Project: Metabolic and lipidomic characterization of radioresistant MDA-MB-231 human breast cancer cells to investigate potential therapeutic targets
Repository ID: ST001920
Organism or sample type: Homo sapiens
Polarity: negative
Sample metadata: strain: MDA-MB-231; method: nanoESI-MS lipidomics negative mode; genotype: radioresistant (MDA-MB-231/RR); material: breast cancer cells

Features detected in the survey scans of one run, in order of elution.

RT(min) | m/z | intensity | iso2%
1.42 | 863.6 | 5.0e3 | -
1.42 | 832.6 | 5.0e3 | -
1.42 | 1013.6 | 3.3e3 | -
1.42 | 1086.9 | 2.9e3 | -
1.42 | 611.8 | 6.6e3 | -
1.42 | 606.2 | 4.7e3 | -
1.42 | 632.9 | 4.2e3 | -
1.42 | 578.8 | 3.5e3 | -
1.42 | 1068.6 | 3.4e3 | -
1.42 | 576.0 | 5.2e3 | -
1.42 | 509.2 | 4.6e3 | -
1.42 | 844.3 | 4.0e3 | -
1.42 | 629.7 | 3.5e3 | -
1.42 | 1062.6 | 3.5e3 | -
1.42 | 861.8 | 3.1e3 | -
1.42 | 591.1 | 4.7e3 | -
1.42 | 631.1 | 4.2e3 | -
1.42 | 1068.1 | 4.0e3 | -
1.42 | 1068.0 | 3.7e3 | -
1.42 | 589.5 | 3.4e3 | -
1.42 | 1042.6 | 3.3e3 | -
1.42 | 569.2 | 3.3e3 | -
1.42 | 637.0 | 3.2e3 | -
1.43 | 886.6 | 5.3e3 | -
1.43 | 606.3 | 4.6e3 | -
1.43 | 550.2 | 3.5e3 | -
1.43 | 693.6 | 2.9e3 | -
1.43 | 793.5 | 2.8e3 | -
1.43 | 789.3 | 7.2e3 | -
1.43 | 539.1 | 5.8e3 | -
1.43 | 632.4 | 4.7e3 | -
1.43 | 511.0 | 4.2e3 | -
1.43 | 577.2 | 3.4e3 | -
1.43 | 549.2 | 3.1e3 | -
1.43 | 804.6 | 2.8e3 | -
1.43 | 1066.8 | 4.6e3 | -
1.43 | 626.1 | 3.4e3 | -
1.43 | 1087.6 | 3.1e3 | -
1.43 | 1074.4 | 3.1e3 | -
1.43 | 844.5 | 3.0e3 | -
1.43 | 1081.7 | 2.8e3 | -
1.43 | 561.4 | 6.7e3 | -
1.43 | 559.2 | 5.9e3 | -
1.43 | 818.5 | 5.9e3 | -
1.43 | 749.6 | 3.7e3 | -
1.43 | 766.4 | 2.8e3 | -
1.43 | 608.2 | 7.1e3 | -
1.43 | 595.1 | 5.9e3 | -
1.43 | 550.1 | 4.6e3 | -
1.43 | 615.0 | 4.2e3 | -
1.43 | 605.0 | 3.4e3 | -
1.43 | 764.5 | 3.0e3 | -
1.43 | 643.0 | 2.8e3 | -
1.44 | 568.1 | 6.9e3 | -
1.44 | 784.1 | 4.7e3 | -
1.44 | 762.6 | 3.7e3 | -
1.44 | 510.7 | 3.6e3 | -
1.44 | 612.4 | 6.7e3 | -
1.44 | 834.1 | 3.7e3 | -
1.44 | 836.6 | 3.6e3 | -
1.44 | 1063.4 | 3.6e3 | -
1.44 | 599.3 | 3.5e3 | -
1.44 | 638.4 | 2.8e3 | -
1.44 | 759.6 | 5.8e3 | -
1.44 | 757.6 | 4.0e3 | -
1.44 | 1085.2 | 3.6e3 | -
1.44 | 861.6 | 3.1e3 | -
1.44 | 533.0 | 3.1e3 | -
1.44 | 633.6 | 2.9e3 | -
1.44 | 790.3 | 6.2e3 | -
1.44 | 630.5 | 3.5e3 | -
1.44 | 774.5 | 3.3e3 | -
1.44 | 1062.0 | 3.3e3 | -
1.44 | 1040.8 | 3.2e3 | -
1.44 | 635.8 | 2.9e3 | -
1.44 | 1061.6 | 2.9e3 | -
1.45 | 719.6 | 5.3e3 | -
1.45 | 784.4 | 4.1e3 | -
1.45 | 630.2 | 4.0e3 | -
1.45 | 835.7 | 3.9e3 | -
1.45 | 1063.0 | 3.7e3 | -
1.45 | 575.7 | 3.7e3 | -
1.45 | 591.1 | 3.5e3 | -
1.45 | 846.5 | 2.9e3 | -
1.45 | 558.7 | 6.9e3 | -
1.45 | 748.6 | 6.3e3 | -
1.45 | 1066.0 | 5.0e3 | -
1.45 | 615.5 | 4.8e3 | -
1.45 | 1063.3 | 4.0e3 | -
1.45 | 631.6 | 3.2e3 | -
1.45 | 866.4 | 3.1e3 | -
1.45 | 636.1 | 2.9e3 | -
1.45 | 510.2 | 2.9e3 | -
1.45 | 582.7 | 6.9e3 | -
1.45 | 588.0 | 6.1e3 | -
1.45 | 642.0 | 3.7e3 | -
1.45 | 553.1 | 3.6e3 | -
1.45 | 549.7 | 3.5e3 | -
1.45 | 721.5 | 3.2e3 | -
1.45 | 1056.6 | 3.1e3 | -
